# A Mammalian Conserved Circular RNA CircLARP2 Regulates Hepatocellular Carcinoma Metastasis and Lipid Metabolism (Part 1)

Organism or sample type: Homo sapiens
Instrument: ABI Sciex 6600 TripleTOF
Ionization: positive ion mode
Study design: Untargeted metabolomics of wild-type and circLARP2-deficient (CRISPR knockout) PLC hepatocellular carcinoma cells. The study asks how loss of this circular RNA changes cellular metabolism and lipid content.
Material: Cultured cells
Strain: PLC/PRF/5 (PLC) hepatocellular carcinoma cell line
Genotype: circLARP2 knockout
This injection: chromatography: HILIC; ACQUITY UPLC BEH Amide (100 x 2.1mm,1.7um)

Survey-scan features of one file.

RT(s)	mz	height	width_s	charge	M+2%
524	715.5733	1.4e7	7	1	9
524	778.5336	1.3e7	23	1	-
524	688.5258	9.0e6	18	1	-
524	720.4961	4.0e6	5	1	-
524	738.5420	3.6e6	7	1	-
524	752.5570	2.7e6	4	1	-
524	836.6155	2.6e6	6	1	-
524	808.5054	1.6e6	13	1	-
525	740.5182	2.2e7	8	1	-
525	828.5494	8.7e6	9	1	-
525	651.5330	3.5e6	9	1	-
525	786.5275	2.7e6	19	-	-
525	844.5226	1.5e6	9	-	-
526	741.5518	4.2e6	8	1	-
526	1436.0666	4.1e6	6	1	40
526	1524.0985	2.6e6	8	1	-
526	873.5462	1.6e6	6	-	-
527	1474.0826	4.3e6	8	1	48
528	613.5177	1.3e7	8	1	9
528	589.5175	5.3e6	10	1	-
529	776.5564	1.0e7	9	1	-
529	834.5847	8.7e6	8	1	-
529	584.5601	5.7e6	6	1	-
529	712.5248	4.7e6	8	1	-
529	904.5888	3.5e6	13	1	-
529	882.5983	3.2e6	7	1	-
529	816.6459	2.6e6	7	1	-
529	890.5723	2.2e6	6	1	-
529	850.5938	2.0e6	6	1	-
529	750.5055	1.6e6	5	-	-
531	1065.7023	2.2e7	7	1	23
531	1047.6934	6.6e6	5	1	24
531	1500.0967	2.6e6	17	-	-
531	1082.7284	2.1e6	5	-	-
532	1384.8287	4.3e6	6	1	45
532	639.5334	4.3e6	8	1	-
532	1110.7598	4.3e6	7	1	26
532	1103.6583	3.2e6	6	1	-
532	752.5800	2.3e6	6	-	-
532	1406.8096	2.1e6	6	1	-
532	909.5442	1.5e6	11	-	-
533	714.5050	1.1e7	8	1	10
533	804.5498	7.8e6	13	1	-
533	573.4866	4.1e6	8	1	-
533	313.2728	4.0e6	25	-	-
533	526.5180	2.1e6	8	-	-
534	611.5388	2.0e6	7	1	-
534	1488.0942	1.7e6	12	-	-
535	766.5323	1.2e7	15	1	-
535	1501.1016	2.3e6	16	-	-
535	1462.0799	1.6e6	14	1	68
535	795.5703	1.8e7	11	1	-
535	520.5079	1.6e7	9	1	10
535	264.2680	8.0e6	8	-	-
535	740.5573	7.7e6	14	-	-
535	856.5832	5.5e6	7	1	-
535	814.5727	4.9e6	16	1	-
535	748.5118	3.6e6	12	1	-
535	860.6068	3.6e6	9	1	-
535	844.6150	3.3e6	11	-	-
535	776.5200	3.2e6	8	-	-
535	662.4482	3.1e6	5	-	-
535	878.6180	3.1e6	6	1	-
535	536.5024	2.8e6	7	1	-
535	563.5026	2.8e6	11	-	-
535	663.4524	2.5e6	11	-	-
535	502.4972	2.3e6	10	-	-
535	1062.6308	2.3e6	7	-	-
535	900.6019	2.1e6	6	1	-
535	518.4924	1.6e6	5	-	-
535	682.5597	1.6e6	8	-	-
536	777.6097	1.4e7	8	1	12
538	1006.6652	1.5e7	8	1	19
538	597.4865	9.5e6	9	1	12
538	862.6225	2.8e6	12	-	-
538	760.4836	1.9e6	7	1	-
538	1069.7331	1.8e6	7	-	-
538	1063.6358	1.5e6	5	-	-
538	265.2713	1.5e6	10	-	-
539	1238.8414	2.1e6	5	1	-
539	777.5230	1.7e6	8	-	-
539	1181.7502	1.5e6	5	1	-
539	1210.8102	2.4e6	7	1	-
540	776.5558	2.1e7	6	1	18
540	716.5563	1.8e7	13	1	-
540	714.5415	1.7e7	8	1	-
540	691.5737	1.2e7	6	1	9
540	820.5800	9.1e6	7	1	23
540	752.5185	6.8e6	7	1	-
540	676.5256	6.2e6	9	-	-
540	858.5986	6.1e6	8	1	-
540	668.5449	6.1e6	5	1	-
540	775.5469	3.7e6	7	-	-
540	816.5876	3.5e6	16	-	-
540	686.5559	3.2e6	6	1	-
540	734.5684	3.2e6	12	-	-
540	760.5831	3.0e6	20	1	-
540	746.5119	3.0e6	8	-	-
540	506.4925	2.8e6	6	1	-
540	798.5333	2.6e6	5	-	-
